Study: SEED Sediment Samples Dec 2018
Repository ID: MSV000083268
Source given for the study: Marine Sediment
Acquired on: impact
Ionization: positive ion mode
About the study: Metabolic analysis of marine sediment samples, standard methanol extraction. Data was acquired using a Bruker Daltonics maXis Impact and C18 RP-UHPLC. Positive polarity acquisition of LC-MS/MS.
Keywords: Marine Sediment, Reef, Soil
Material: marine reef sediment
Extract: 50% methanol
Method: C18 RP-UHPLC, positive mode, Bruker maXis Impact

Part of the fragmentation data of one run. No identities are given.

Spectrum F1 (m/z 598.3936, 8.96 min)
Major (over 15%): 200.9520 598.3974. Minor (up to 15%): 132.9883 158.9648 190.9250 226.9539 280.2635 311.2870 312.3261 596.6096.

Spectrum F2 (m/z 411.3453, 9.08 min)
Major (over 15%): 171.0027 189.0160 301.1404 302.1467. Minor (up to 15%): 80.9488 90.9782 411.3459.

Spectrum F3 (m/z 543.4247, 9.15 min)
Major (over 15%): 200.9528 543.4232. Minor (up to 15%): 90.9761 158.9639 184.8884 216.9218 226.8776 226.9498 252.8798 311.2888 540.5394 541.5364.

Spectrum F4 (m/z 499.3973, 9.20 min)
Major (over 15%): 158.9640 499.3972. Minor (up to 15%): 64.9777 90.9755 184.8887 226.8769 226.9519 252.8758.

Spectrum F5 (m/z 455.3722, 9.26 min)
Major (over 15%): 184.8896 455.3695. Minor (up to 15%): 252.8760 414.2727.

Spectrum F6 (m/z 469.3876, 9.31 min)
Major (over 15%): 200.9524 469.3873. Minor (up to 15%): 80.9477 90.9754 184.8868 467.2290.

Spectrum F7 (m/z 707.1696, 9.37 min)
Major (over 15%): 707.1695. Minor (up to 15%): 90.9751 158.9642 174.9558 200.9510 216.9217 226.9518 294.8651 310.8315 336.9287 368.8888 504.7577.

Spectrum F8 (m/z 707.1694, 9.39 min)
Major (over 15%): 200.9509 226.9505 707.1676. Minor (up to 15%): 158.9637 174.9531 216.9226 227.9543 232.9118 336.9298 368.8886 705.4886.

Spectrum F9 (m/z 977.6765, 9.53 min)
Major (over 15%): 226.9514 977.6755. Minor (up to 15%): 90.9756 158.9637 200.9526 216.9226 294.9362 336.9248 362.9276 368.8866 370.8854 378.9169 404.9180 430.9156 431.9139 436.8714 446.9060 498.9089 504.8670 572.8657 640.8474 650.7858.

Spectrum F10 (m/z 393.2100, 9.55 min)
Major (over 15%): 393.2085. Minor (up to 15%): 90.9775 149.0231 184.8839 391.1901.

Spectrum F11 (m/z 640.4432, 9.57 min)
Major (over 15%): 200.9520 640.4438. Minor (up to 15%): 90.9748 158.9638 174.9545 226.9499 232.9109 242.8474 283.2628 311.2982 312.2986 336.9360 378.9145 638.1555 638.6275.

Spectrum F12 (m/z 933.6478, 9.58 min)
Major (over 15%): 226.9513 933.6490. Minor (up to 15%): 90.9759 158.9625 200.9502 216.9227 227.9544 320.8664 322.8660 326.9053 336.9312 362.9274 386.8578 388.8541 394.8807 430.9144 456.8419 462.8747 472.9045 524.8276 592.8234 660.8026.

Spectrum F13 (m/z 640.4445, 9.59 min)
Major (over 15%): 158.9619 200.9520 311.2963 640.4474. Minor (up to 15%): 216.9237 226.9531 283.2649 284.2698 310.9297 312.8314 336.9248 352.8083 637.1475 638.1484 638.6038.

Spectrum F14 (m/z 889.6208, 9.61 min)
Major (over 15%): 889.6234. Minor (up to 15%): 158.9643 200.9512 216.9217 216.9511 226.9511 227.1985 310.9258 352.9101 378.9090 412.8530 420.8972 546.8419.

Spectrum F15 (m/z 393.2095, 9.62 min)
Major (over 15%): 90.9762 393.2099. Minor (up to 15%): 158.9656.

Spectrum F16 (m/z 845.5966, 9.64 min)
Major (over 15%): 845.5964. Minor (up to 15%): 158.9628 200.9506 226.9508 336.9258.

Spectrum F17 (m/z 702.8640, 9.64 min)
Major (over 15%): 158.9641 226.9509. Minor (up to 15%): 90.9751 200.9514 227.9522 294.8626 294.9390 362.8534 362.9263.

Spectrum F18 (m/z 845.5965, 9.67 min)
Major (over 15%): 158.9640 200.9505 226.9508 845.5932. Minor (up to 15%): 90.9779 174.9552 216.9229 294.9410 310.8344 310.9333 336.9294 352.8965 362.9228 368.8815 370.8847 378.9140 404.9177 436.8669 504.8629 506.7807 514.8844 540.8906 572.8517 843.5622 844.0718.

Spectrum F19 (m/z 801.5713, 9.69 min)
Major (over 15%): 801.5703. Minor (up to 15%): 158.9656 200.9529 226.9519.

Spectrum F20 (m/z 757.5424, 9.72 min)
Major (over 15%): 757.5441. Minor (up to 15%): 158.9633 200.9516 216.9221 226.9513 352.8987.

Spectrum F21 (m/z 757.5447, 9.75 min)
Major (over 15%): 757.5448. Minor (up to 15%): 158.9636 200.9510 216.9238 226.9509 352.9012 362.9280 420.8849.

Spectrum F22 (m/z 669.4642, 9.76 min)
Major (over 15%): 158.9632 200.9521 226.9524 669.4658. Minor (up to 15%): 90.9767 128.9581 190.9227 192.9245 216.9216 264.9248 311.2928 326.8992 336.9300 394.8859 667.4220.

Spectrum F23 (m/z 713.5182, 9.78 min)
Major (over 15%): 713.5183.

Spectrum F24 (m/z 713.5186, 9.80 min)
Major (over 15%): 713.5174. Minor (up to 15%): 90.9762 158.9658 174.9536 184.8852 200.9508 216.9225 226.9512 243.9395 320.8643 336.9276 378.9172 394.9090 513.3380 587.5551 711.1708.

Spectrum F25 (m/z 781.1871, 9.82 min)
Major (over 15%): 781.1881. Minor (up to 15%): 158.9655 174.9497 200.9521 216.9256 226.9527 232.9116 242.9400 310.8372 310.9273 320.8703 336.9294 342.8644 352.8963 378.9160 446.9026 514.8915 587.5561 779.5221.

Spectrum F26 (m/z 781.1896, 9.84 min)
Major (over 15%): 90.9760 158.9615 200.9538 216.9226 226.9511 781.1902. Minor (up to 15%): 174.9524 244.8463 302.8990 310.9301 336.9301 352.9016 378.8305 378.9211 384.8596 386.8561 404.9193 420.8821 430.9135 446.9040 514.8803 524.8286 779.5497.

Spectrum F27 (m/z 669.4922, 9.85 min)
Major (over 15%): 200.9516 226.9519 669.4910. Minor (up to 15%): 90.9752 140.0673 158.9632 190.9220 216.9253 218.9198 258.9078 310.9230 311.2935 326.8968 336.9262 362.9278 469.3194 667.4192.

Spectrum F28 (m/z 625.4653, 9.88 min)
Major (over 15%): 622.0284 625.4660. Minor (up to 15%): 158.9648 216.9222 226.9513 477.9889 540.0080 558.0135 623.0319.

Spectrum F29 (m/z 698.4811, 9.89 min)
Major (over 15%): 158.9637 200.9528 226.9519 698.4868. Minor (up to 15%): 90.9774 216.9207 218.9208 362.8525 362.9262 430.9130.

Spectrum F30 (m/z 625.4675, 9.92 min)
Major (over 15%): 622.0295 623.0316. Minor (up to 15%): 200.9512 216.9220 226.9513 393.9692 477.9897 540.0075 558.0123 625.4670.

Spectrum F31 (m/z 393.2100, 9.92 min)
Major (over 15%): 393.2097. Minor (up to 15%): 90.9776 226.9525 391.1974.

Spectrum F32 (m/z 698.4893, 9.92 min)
Major (over 15%): 158.9653 200.9517 226.9511 698.4884. Minor (up to 15%): 90.9772 216.9258 218.9209 227.9558 294.9395 336.9276 362.9260 430.9187.

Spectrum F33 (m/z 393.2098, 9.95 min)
Major (over 15%): 393.2111. Minor (up to 15%): 90.9770 158.9615 391.1932.

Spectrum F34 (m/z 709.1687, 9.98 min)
Major (over 15%): 158.9634 200.9518 336.9232 709.1636. Minor (up to 15%): 90.9752 174.9514 216.9218 226.9534 232.9111 242.9421 310.9276 320.8630 368.8876 378.9159 404.9189 436.8759 437.2010 570.3823 707.1654.

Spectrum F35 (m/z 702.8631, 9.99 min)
Major (over 15%): 158.9639 226.9521 362.9268. Minor (up to 15%): 90.9747 200.9515 216.9253 294.8660 294.9435 699.4890.

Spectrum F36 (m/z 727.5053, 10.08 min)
Major (over 15%): 158.9638 200.9521 216.9233 226.9515 320.8637 685.4354 727.5076. Minor (up to 15%): 90.9757 218.9208 252.8761 326.9003 352.8960 388.8494 420.8839 686.4376.

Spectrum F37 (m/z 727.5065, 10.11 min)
Major (over 15%): 158.9633 200.9538 216.9222 226.9516 727.5080. Minor (up to 15%): 90.9767 218.9210 252.8765 320.8661 352.8986 388.8562 478.8555 624.8379 685.4379 686.4460.

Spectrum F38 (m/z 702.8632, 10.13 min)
Major (over 15%): 158.9641 226.9523. Minor (up to 15%): 90.9766 200.9515 216.9221 294.9429 362.9288 430.9189.

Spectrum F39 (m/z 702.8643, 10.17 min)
Major (over 15%): 158.9638 226.9515. Minor (up to 15%): 90.9754 200.9523 216.9230 294.9385 362.9244 430.9180.

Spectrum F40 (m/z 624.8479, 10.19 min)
Major (over 15%): 622.0296 623.0332. Minor (up to 15%): 158.9634 216.9219 226.9507 477.9888 540.0067.
